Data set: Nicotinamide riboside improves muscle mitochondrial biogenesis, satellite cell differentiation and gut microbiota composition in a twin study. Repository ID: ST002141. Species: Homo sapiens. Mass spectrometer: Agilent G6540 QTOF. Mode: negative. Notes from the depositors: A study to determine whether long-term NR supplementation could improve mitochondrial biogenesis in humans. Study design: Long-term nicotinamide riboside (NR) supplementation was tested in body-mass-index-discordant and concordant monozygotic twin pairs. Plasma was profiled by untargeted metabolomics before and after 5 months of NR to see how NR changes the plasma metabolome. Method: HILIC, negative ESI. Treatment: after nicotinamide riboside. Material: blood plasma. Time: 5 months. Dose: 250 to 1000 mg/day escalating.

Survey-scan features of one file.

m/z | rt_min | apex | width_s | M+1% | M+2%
372.994 | 11.52 | 1.4e3 | 13 | - | -
564.999 | 11.52 | 1.3e3 | 50 | - | -
651.000 | 11.53 | 1.3e3 | 23 | - | -
384.995 | 11.53 | 1.3e3 | 19 | - | -
552.999 | 11.53 | 1.3e3 | 9 | - | -
480.996 | 11.54 | 1.7e3 | 55 | - | -
306.998 | 11.54 | 1.4e3 | 33 | - | -
632.999 | 11.54 | 1.3e3 | 54 | - | -
356.995 | 11.55 | 1.6e3 | 18 | - | -
392.994 | 11.55 | 1.4e3 | 18 | - | -
444.984 | 11.55 | 1.4e3 | 6 | - | -
422.997 | 11.56 | 1.3e3 | 31 | - | -
430.991 | 11.56 | 1.3e3 | 6 | - | -
502.997 | 11.57 | 1.5e3 | 44 | - | -
280.986 | 11.58 | 1.4e3 | 13 | - | -
508.995 | 11.58 | 1.3e3 | 4 | - | -
542.997 | 11.59 | 1.3e3 | 24 | - | -
294.985 | 11.60 | 2.3e3 | 50 | - | -
448.994 | 11.60 | 1.5e3 | 45 | - | -
581.001 | 11.60 | 1.3e3 | 39 | - | -
622.997 | 11.60 | 1.3e3 | 32 | - | -
456.996 | 11.61 | 1.5e3 | 42 | - | -
468.991 | 11.61 | 1.4e3 | 15 | - | -
488.996 | 11.61 | 1.3e3 | 34 | - | -
394.987 | 11.62 | 1.9e3 | 21 | - | -
548.995 | 11.62 | 1.4e3 | 4 | - | -
667.001 | 11.62 | 1.3e3 | 56 | - | -
404.997 | 11.63 | 1.4e3 | 15 | - | -
340.996 | 11.64 | 1.4e3 | 15 | - | -
450.993 | 11.64 | 1.3e3 | 25 | - | -
420.995 | 11.65 | 1.4e3 | 32 | - | -
380.996 | 11.65 | 1.3e3 | 26 | - | -
450.989 | 11.65 | 1.3e3 | 11 | - | -
679.002 | 11.66 | 1.3e3 | 61 | - | -
470.994 | 11.68 | 1.9e3 | 8 | - | -
691.000 | 11.70 | 1.4e3 | 29 | - | -
526.997 | 11.70 | 1.3e3 | 8 | - | -
508.997 | 11.72 | 1.5e3 | 11 | - | -
396.995 | 11.72 | 1.3e3 | 31 | - | -
402.998 | 11.73 | 1.5e3 | 42 | - | -
681.003 | 11.73 | 1.4e3 | 20 | - | -
616.999 | 11.74 | 1.4e3 | 62 | - | -
659.002 | 11.74 | 1.3e3 | 31 | - | -
436.990 | 11.75 | 1.5e3 | 5 | - | -
418.995 | 11.76 | 1.3e3 | 20 | - | -
498.995 | 11.76 | 1.3e3 | 28 | - | -
538.994 | 11.76 | 1.3e3 | 29 | - | -
550.995 | 11.77 | 1.7e3 | 18 | - | -
454.996 | 11.77 | 1.4e3 | 9 | - | -
412.994 | 11.77 | 1.3e3 | 50 | - | -
634.999 | 11.78 | 1.3e3 | 26 | - | -
312.991 | 11.80 | 1.3e3 | 26 | - | -
552.997 | 11.80 | 1.3e3 | 24 | - | -
372.997 | 11.80 | 1.3e3 | 26 | - | -
410.993 | 11.80 | 1.3e3 | 56 | - | -
492.993 | 11.80 | 1.3e3 | 10 | - | -
244.990 | 11.81 | 1.8e3 | 6 | - | -
374.988 | 11.81 | 1.7e3 | 5 | - | -
470.994 | 11.81 | 1.5e3 | 13 | - | -
486.996 | 11.81 | 1.3e3 | 24 | - | -
623.006 | 11.81 | 1.2e3 | 4 | - | -
596.999 | 11.82 | 1.5e3 | 73 | - | -
613.002 | 11.82 | 1.4e3 | 40 | - | -
342.991 | 11.83 | 1.4e3 | 8 | - | -
358.996 | 11.84 | 1.8e3 | 97 | - | -
713.003 | 11.84 | 1.2e3 | 76 | - | -
600.997 | 11.85 | 1.4e3 | 17 | - | -
426.989 | 11.85 | 1.3e3 | 15 | - | -
500.995 | 11.85 | 1.3e3 | 44 | - | -
332.995 | 11.85 | 1.2e3 | 17 | - | -
532.997 | 11.86 | 1.3e3 | 29 | - | -
415.001 | 11.87 | 1.5e3 | 9 | - | -
376.987 | 11.88 | 1.3e3 | 5 | - | -
400.990 | 11.89 | 1.4e3 | 4 | - | -
392.989 | 11.90 | 1.5e3 | 10 | - | -
505.000 | 11.90 | 1.4e3 | 31 | - | -
378.997 | 11.90 | 1.3e3 | 28 | - | -
496.998 | 11.90 | 1.3e3 | 10 | - | -
594.998 | 11.91 | 1.4e3 | 16 | - | -
336.992 | 11.91 | 1.3e3 | 9 | - | -
564.998 | 11.92 | 1.3e3 | 31 | - | -
302.990 | 11.92 | 1.3e3 | 18 | - | -
482.998 | 11.93 | 1.4e3 | 31 | - | -
294.989 | 11.93 | 1.4e3 | 11 | - | -
316.990 | 11.93 | 1.3e3 | 33 | - | -
354.996 | 11.93 | 1.3e3 | 10 | - | -
657.001 | 11.93 | 1.2e3 | 16 | - | -
350.993 | 11.94 | 1.8e3 | 29 | - | -
454.999 | 11.94 | 1.4e3 | 30 | - | -
468.996 | 11.95 | 1.4e3 | 23 | - | -
540.994 | 11.95 | 1.4e3 | 49 | - | -
384.994 | 11.95 | 1.3e3 | 24 | - | -
550.994 | 11.95 | 1.2e3 | 9 | - | -
501.000 | 11.97 | 1.4e3 | 3 | - | -
526.997 | 11.97 | 1.3e3 | 18 | - | -
580.997 | 11.97 | 1.3e3 | 44 | - | -
528.994 | 11.98 | 1.4e3 | 6 | - | -
420.997 | 11.98 | 1.3e3 | 10 | - | -
518.997 | 11.98 | 1.2e3 | 34 | - | -
382.996 | 12.00 | 1.2e3 | 21 | - | -
499.001 | 12.01 | 1.4e3 | 17 | - | -
423.004 | 12.01 | 1.3e3 | 5 | - | -
466.995 | 12.01 | 1.3e3 | 32 | - | -
466.994 | 12.02 | 1.5e3 | 24 | - | -
400.992 | 12.02 | 1.4e3 | 17 | - | -
324.995 | 12.02 | 1.4e3 | 11 | - | -
259.001 | 12.02 | 1.3e3 | 29 | - | -
566.998 | 12.04 | 1.5e3 | 55 | - | -
811.005 | 12.04 | 1.3e3 | 29 | - | -
569.001 | 12.04 | 1.3e3 | 28 | - | -
739.000 | 12.04 | 1.3e3 | 28 | - | -
342.990 | 12.04 | 1.2e3 | 11 | - | -
619.003 | 12.04 | 1.2e3 | 45 | - | -
430.995 | 12.05 | 1.2e3 | 45 | - | -
438.999 | 12.06 | 1.4e3 | 7 | - | -
470.999 | 12.06 | 1.3e3 | 8 | - | -
318.987 | 12.07 | 1.5e3 | 43 | - | -
611.000 | 12.07 | 1.3e3 | 16 | - | -
256.985 | 12.08 | 1.5e3 | 9 | - | -
244.988 | 12.09 | 2.3e3 | 37 | - | -
563.000 | 12.09 | 1.4e3 | 47 | - | -
226.993 | 12.11 | 1.5e3 | 13 | - | -
462.997 | 12.11 | 1.4e3 | 48 | - | -
356.995 | 12.12 | 2.0e3 | 35 | - | -
418.995 | 12.12 | 1.5e3 | 21 | - | -
338.995 | 12.12 | 1.4e3 | 15 | - | -
468.994 | 12.12 | 1.3e3 | 4 | - | -
466.999 | 12.13 | 1.4e3 | 7 | - | -
394.984 | 12.13 | 1.3e3 | 7 | - | -
382.994 | 12.13 | 1.3e3 | 12 | - | -
522.997 | 12.14 | 1.5e3 | 82 | - | -
472.998 | 12.15 | 1.7e3 | 39 | - | -
452.996 | 12.15 | 1.5e3 | 84 | - | -
613.000 | 12.15 | 1.4e3 | 11 | - | -
396.990 | 12.15 | 1.3e3 | 6 | - | -
442.997 | 12.16 | 1.5e3 | 6 | - | -
448.997 | 12.16 | 1.4e3 | 5 | - | -
340.995 | 12.16 | 1.3e3 | 16 | - | -
533.002 | 12.17 | 1.4e3 | 8 | - | -
290.995 | 12.17 | 1.3e3 | 15 | - | -
332.998 | 12.19 | 1.4e3 | 33 | - | -
458.990 | 12.19 | 1.3e3 | 10 | - | -
322.996 | 12.22 | 1.3e3 | 4 | - | -
428.997 | 12.22 | 1.3e3 | 12 | - | -
558.994 | 12.24 | 1.3e3 | 17 | - | -
336.990 | 12.26 | 1.3e3 | 20 | - | -
502.996 | 12.28 | 1.3e3 | 28 | - | -
384.991 | 12.29 | 1.5e3 | 12 | - | -
386.991 | 12.30 | 1.6e3 | 15 | - | -
322.991 | 12.30 | 1.3e3 | 8 | - | -
587.003 | 12.30 | 1.3e3 | 15 | - | -
454.997 | 12.31 | 1.3e3 | 13 | - | -
423.000 | 12.32 | 1.4e3 | 15 | - | -
434.997 | 12.32 | 1.3e3 | 12 | - | -
595.000 | 12.36 | 1.3e3 | 30 | - | -
526.997 | 12.37 | 1.7e3 | 20 | - | -
548.998 | 12.37 | 1.3e3 | 39 | - | -
360.995 | 12.40 | 1.4e3 | 17 | - | -
520.999 | 12.40 | 1.4e3 | 9 | - | -
428.990 | 12.41 | 1.3e3 | 6 | - | -
